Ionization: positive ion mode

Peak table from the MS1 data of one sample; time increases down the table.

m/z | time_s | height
595.602 | 944 | 2.8e1
537.527 | 944 | 2.7e1
933.642 | 944 | 2.4e1
572.530 | 944 | 1.9e1
530.474 | 944 | 1.8e1
137.967 | 944 | 1.7e1
526.541 | 944 | 3.9e1
494.484 | 944 | 2.0e1
544.496 | 944 | 2.0e1
443.343 | 944 | 1.5e1
610.632 | 945 | 4.3e1
602.581 | 945 | 4.0e1
581.601 | 945 | 2.8e1
555.583 | 945 | 2.1e1
622.622 | 945 | 4.4e1
589.567 | 945 | 2.6e1
563.536 | 945 | 2.3e1
453.790 | 945 | 2.1e1
598.628 | 945 | 2.1e1
651.672 | 945 | 1.7e1
573.534 | 945 | 1.6e1
606.604 | 946 | 5.4e1
576.555 | 946 | 5.3e1
618.600 | 946 | 4.7e1
605.590 | 946 | 2.5e1
103.958 | 946 | 2.5e1
663.461 | 946 | 1.7e1
559.511 | 946 | 1.6e1
622.632 | 946 | 5.4e1
141.000 | 946 | 5.3e1
560.523 | 946 | 3.4e1
511.521 | 946 | 2.0e1
514.547 | 946 | 1.6e1
550.541 | 947 | 6.2e1
588.558 | 947 | 4.8e1
512.524 | 947 | 3.7e1
630.605 | 947 | 3.6e1
932.640 | 947 | 3.5e1
145.960 | 947 | 2.7e1
587.538 | 947 | 2.0e1
716.205 | 947 | 1.7e1
813.525 | 947 | 1.7e1
136.030 | 947 | 1.7e1
243.892 | 947 | 4.7e1
616.583 | 947 | 4.5e1
646.645 | 947 | 3.7e1
512.517 | 947 | 3.7e1
575.543 | 947 | 2.4e1
656.619 | 947 | 2.3e1
601.562 | 947 | 1.6e1
938.605 | 948 | 4.8e1
553.557 | 948 | 3.2e1
495.158 | 948 | 1.7e1
354.201 | 948 | 7.0e1
524.523 | 948 | 4.7e1
293.252 | 948 | 4.5e1
579.580 | 948 | 3.5e1
510.505 | 948 | 3.3e1
508.492 | 948 | 3.0e1
715.203 | 948 | 2.8e1
637.662 | 948 | 2.6e1
637.401 | 948 | 2.5e1
413.272 | 948 | 2.5e1
357.269 | 948 | 2.1e1
533.493 | 948 | 2.1e1
535.504 | 948 | 1.9e1
538.536 | 949 | 5.6e1
783.591 | 949 | 3.8e1
356.199 | 949 | 3.4e1
638.663 | 949 | 3.4e1
498.507 | 949 | 2.5e1
642.605 | 949 | 2.2e1
564.559 | 949 | 6.6e1
600.552 | 949 | 3.5e1
644.621 | 949 | 3.2e1
614.558 | 949 | 3.2e1
646.634 | 949 | 3.2e1
138.985 | 949 | 2.8e1
500.528 | 949 | 1.6e1
144.989 | 950 | 6.5e1
552.551 | 950 | 5.8e1
602.572 | 950 | 4.4e1
560.514 | 950 | 3.3e1
494.469 | 950 | 2.7e1
300.912 | 950 | 2.6e1
675.657 | 950 | 1.6e1
650.657 | 950 | 3.5e1
541.558 | 950 | 1.9e1
609.617 | 951 | 3.5e1
674.667 | 951 | 2.5e1
506.480 | 951 | 2.2e1
484.486 | 951 | 2.1e1
523.514 | 951 | 2.0e1
158.965 | 951 | 1.8e1
526.541 | 951 | 3.7e1
591.572 | 951 | 2.9e1
140.967 | 951 | 2.2e1
547.497 | 951 | 1.9e1
154.993 | 951 | 1.8e1
492.461 | 951 | 1.5e1
608.621 | 952 | 5.0e1
605.585 | 952 | 3.6e1
565.547 | 952 | 3.0e1
241.894 | 952 | 2.5e1
158.968 | 952 | 2.5e1
575.420 | 952 | 1.6e1
580.586 | 952 | 5.5e1
620.617 | 952 | 5.3e1
636.653 | 952 | 4.5e1
616.592 | 952 | 4.3e1
527.437 | 952 | 3.6e1
313.251 | 952 | 2.6e1
145.958 | 952 | 2.2e1
536.532 | 953 | 4.7e1
584.618 | 953 | 2.1e1
112.088 | 953 | 1.9e1
704.710 | 953 | 1.8e1
602.569 | 953 | 4.4e1
662.660 | 953 | 3.7e1
607.603 | 953 | 3.4e1
595.612 | 953 | 2.9e1
532.382 | 953 | 1.6e1
380.214 | 954 | 6.8e1
646.626 | 954 | 3.6e1
245.884 | 954 | 2.5e1
597.625 | 954 | 2.3e1
670.643 | 954 | 2.2e1
694.717 | 954 | 1.6e1
562.547 | 954 | 4.9e1
378.216 | 954 | 4.8e1
382.199 | 954 | 4.3e1
599.425 | 954 | 3.1e1
498.507 | 954 | 2.8e1
563.542 | 954 | 2.5e1
284.916 | 954 | 2.1e1
115.972 | 954 | 1.9e1
686.679 | 954 | 1.7e1
545.486 | 954 | 1.6e1
594.598 | 955 | 5.3e1
182.191 | 955 | 2.6e1
466.433 | 955 | 1.9e1
706.729 | 955 | 1.9e1
677.677 | 955 | 1.7e1
673.652 | 955 | 1.7e1
584.610 | 955 | 1.7e1
578.572 | 955 | 6.8e1
737.486 | 955 | 6.6e1
566.571 | 955 | 6.3e1
634.634 | 955 | 4.7e1
638.649 | 955 | 4.5e1
548.524 | 955 | 4.1e1
664.686 | 955 | 2.9e1
532.492 | 955 | 2.2e1
541.545 | 955 | 2.2e1
702.695 | 955 | 1.8e1
521.486 | 955 | 1.7e1
470.478 | 955 | 1.5e1
606.604 | 956 | 5.8e1
596.611 | 956 | 4.0e1
113.968 | 956 | 3.9e1
738.504 | 956 | 3.8e1
537.531 | 956 | 3.4e1
384.352 | 956 | 3.3e1
607.618 | 956 | 3.3e1
614.576 | 956 | 3.2e1
505.453 | 956 | 2.6e1
182.196 | 956 | 2.5e1
678.702 | 956 | 2.5e1
680.712 | 956 | 2.2e1
506.473 | 956 | 2.0e1
804.552 | 956 | 1.5e1
552.560 | 956 | 7.2e1
615.571 | 956 | 2.6e1
690.703 | 956 | 2.2e1
651.666 | 956 | 2.2e1
647.625 | 956 | 2.1e1
611.650 | 956 | 1.6e1
580.584 | 957 | 6.7e1
554.567 | 957 | 5.3e1
622.634 | 957 | 4.7e1
140.998 | 957 | 4.3e1
634.645 | 957 | 3.9e1
508.490 | 957 | 3.7e1
654.614 | 957 | 2.4e1
775.557 | 957 | 2.2e1
507.479 | 957 | 2.1e1
616.589 | 957 | 4.5e1
617.594 | 957 | 2.9e1
809.560 | 957 | 2.6e1
633.621 | 957 | 2.5e1
470.478 | 957 | 1.5e1
648.650 | 958 | 4.5e1
596.620 | 958 | 4.2e1
560.522 | 958 | 3.2e1
523.368 | 958 | 2.9e1
241.890 | 958 | 2.6e1
561.528 | 958 | 2.4e1
547.508 | 958 | 2.2e1
652.691 | 958 | 2.2e1
663.661 | 958 | 2.1e1
112.088 | 958 | 2.1e1
445.323 | 958 | 2.1e1
756.563 | 958 | 5.4e1
628.591 | 958 | 3.6e1
829.500 | 958 | 3.1e1
609.617 | 958 | 3.1e1
300.909 | 958 | 1.7e1
612.486 | 959 | 5.8e1
594.604 | 959 | 5.8e1
632.622 | 959 | 4.5e1
522.514 | 959 | 3.7e1
546.509 | 959 | 2.7e1
553.559 | 959 | 2.6e1
540.552 | 959 | 5.1e1
808.564 | 959 | 5.1e1
774.546 | 959 | 4.7e1
593.581 | 959 | 4.3e1
579.573 | 959 | 3.7e1
534.510 | 959 | 3.7e1
615.414 | 959 | 3.1e1
623.625 | 959 | 3.0e1
617.431 | 960 | 7.5e1
650.667 | 960 | 4.5e1
662.667 | 960 | 4.1e1
664.673 | 960 | 3.0e1
339.358 | 960 | 2.9e1
649.413 | 960 | 2.8e1
658.644 | 960 | 2.5e1
631.598 | 960 | 2.1e1
181.127 | 960 | 2.0e1
102.129 | 960 | 1.6e1
562.539 | 960 | 4.4e1
676.678 | 960 | 4.0e1
429.326 | 960 | 2.4e1
556.585 | 960 | 2.0e1
618.605 | 961 | 5.4e1
250.184 | 961 | 4.1e1
512.518 | 961 | 3.3e1
622.640 | 961 | 5.3e1
228.201 | 961 | 5.2e1
548.534 | 961 | 3.9e1
332.295 | 961 | 3.1e1
589.549 | 961 | 2.2e1
521.498 | 961 | 2.2e1
514.547 | 961 | 1.6e1
620.631 | 962 | 6.6e1
608.620 | 962 | 5.7e1
532.499 | 962 | 2.0e1
545.489 | 962 | 1.8e1
310.741 | 963 | 4.6e1
524.522 | 963 | 4.5e1
574.540 | 963 | 4.2e1
275.279 | 963 | 3.4e1
411.250 | 963 | 2.7e1
547.500 | 963 | 1.9e1
112.091 | 963 | 1.8e1
163.994 | 963 | 1.5e1
410.244 | 963 | 4.9e1
101.013 | 963 | 1.7e1
901.558 | 964 | 6.7e1
564.558 | 964 | 6.5e1
630.609 | 964 | 4.1e1
757.564 | 964 | 3.1e1
542.574 | 964 | 2.7e1
357.269 | 964 | 2.4e1
896.612 | 964 | 2.2e1
506.467 | 964 | 2.0e1
533.492 | 964 | 1.5e1
566.568 | 964 | 6.9e1
538.542 | 964 | 5.6e1
554.579 | 964 | 5.5e1
141.000 | 964 | 3.8e1
782.584 | 964 | 3.7e1
664.679 | 964 | 3.5e1
660.652 | 964 | 3.4e1
519.471 | 964 | 2.3e1
666.694 | 964 | 2.3e1
632.615 | 965 | 5.2e1
674.666 | 965 | 2.6e1
413.286 | 965 | 2.6e1
791.542 | 965 | 1.8e1
811.501 | 965 | 6.5e1
624.658 | 965 | 4.0e1
650.666 | 965 | 3.6e1
593.599 | 965 | 3.2e1
678.676 | 965 | 2.7e1
813.526 | 965 | 1.6e1
590.574 | 966 | 6.7e1
610.636 | 966 | 3.8e1
498.509 | 966 | 3.2e1
607.604 | 966 | 3.0e1
313.245 | 966 | 3.0e1
600.567 | 966 | 2.8e1
555.570 | 966 | 2.6e1
700.685 | 966 | 2.1e1
715.209 | 966 | 1.9e1
631.604 | 966 | 1.8e1
667.701 | 966 | 1.8e1
489.351 | 966 | 1.6e1
639.682 | 966 | 1.6e1
102.091 | 966 | 1.6e1
273.180 | 966 | 1.5e1
604.586 | 966 | 5.6e1
562.540 | 966 | 4.8e1
636.654 | 966 | 4.5e1
146.985 | 966 | 3.9e1
804.558 | 966 | 3.1e1
658.636 | 966 | 2.6e1
549.530 | 966 | 2.5e1
786.586 | 966 | 1.8e1
566.577 | 967 | 6.3e1
510.509 | 967 | 4.0e1
560.518 | 967 | 2.8e1
569.591 | 967 | 2.8e1
384.354 | 967 | 2.4e1
102.132 | 967 | 2.1e1
385.299 | 967 | 2.1e1
702.705 | 967 | 1.8e1
602.573 | 967 | 3.9e1
630.597 | 967 | 3.7e1
496.491 | 967 | 3.6e1
691.701 | 968 | 1.8e1
518.471 | 968 | 1.8e1
643.615 | 968 | 1.7e1
778.544 | 968 | 1.7e1
552.551 | 968 | 6.2e1
592.589 | 968 | 6.1e1
596.616 | 968 | 4.6e1
616.585 | 968 | 4.2e1
644.621 | 968 | 3.5e1
522.507 | 968 | 3.4e1
241.892 | 968 | 2.4e1
663.664 | 968 | 2.2e1
551.536 | 968 | 2.1e1
527.546 | 968 | 2.1e1
579.307 | 968 | 1.8e1
184.990 | 969 | 6.2e1
591.575 | 969 | 3.5e1
595.610 | 969 | 3.5e1
508.492 | 969 | 2.2e1
105.961 | 969 | 1.7e1
223.992 | 969 | 3.5e1
601.448 | 969 | 2.9e1
623.648 | 969 | 2.7e1
575.536 | 969 | 2.3e1
605.599 | 969 | 2.2e1
554.572 | 970 | 5.6e1
574.547 | 970 | 3.4e1
568.585 | 970 | 7.0e1
622.630 | 970 | 5.6e1
548.533 | 970 | 4.7e1
529.429 | 970 | 2.2e1
598.524 | 970 | 2.1e1
657.637 | 970 | 1.7e1
668.610 | 970 | 1.7e1
544.492 | 970 | 1.6e1
140.964 | 970 | 1.6e1
407.336 | 970 | 1.6e1
592.585 | 971 | 6.2e1
604.600 | 971 | 5.8e1
567.575 | 971 | 3.5e1
581.594 | 971 | 3.4e1
595.600 | 971 | 2.9e1
635.632 | 971 | 2.4e1
757.553 | 971 | 2.3e1
650.655 | 971 | 4.3e1
600.431 | 971 | 4.2e1
579.575 | 971 | 3.4e1
664.693 | 971 | 2.9e1
532.488 | 971 | 2.3e1
136.025 | 971 | 1.7e1
284.298 | 971 | 1.7e1
528.421 | 971 | 1.7e1
290.216 | 972 | 4.4e1
548.524 | 972 | 4.3e1
268.233 | 972 | 3.2e1
250.185 | 972 | 3.1e1
186.982 | 972 | 2.9e1
658.646 | 972 | 2.7e1
702.693 | 972 | 2.7e1
631.607 | 972 | 2.4e1
791.547 | 972 | 2.0e1
570.605 | 972 | 1.8e1
564.556 | 972 | 5.7e1
634.638 | 972 | 5.1e1
614.564 | 972 | 3.8e1
601.435 | 972 | 3.4e1
678.695 | 972 | 3.0e1
512.524 | 972 | 2.9e1
527.542 | 972 | 1.7e1
552.561 | 973 | 6.5e1
111.524 | 973 | 2.9e1
672.658 | 973 | 2.6e1
523.506 | 973 | 2.3e1
582.605 | 973 | 4.9e1
634.628 | 973 | 4.1e1
688.678 | 973 | 2.4e1
542.561 | 973 | 2.4e1
145.961 | 973 | 2.2e1
494.825 | 973 | 1.7e1
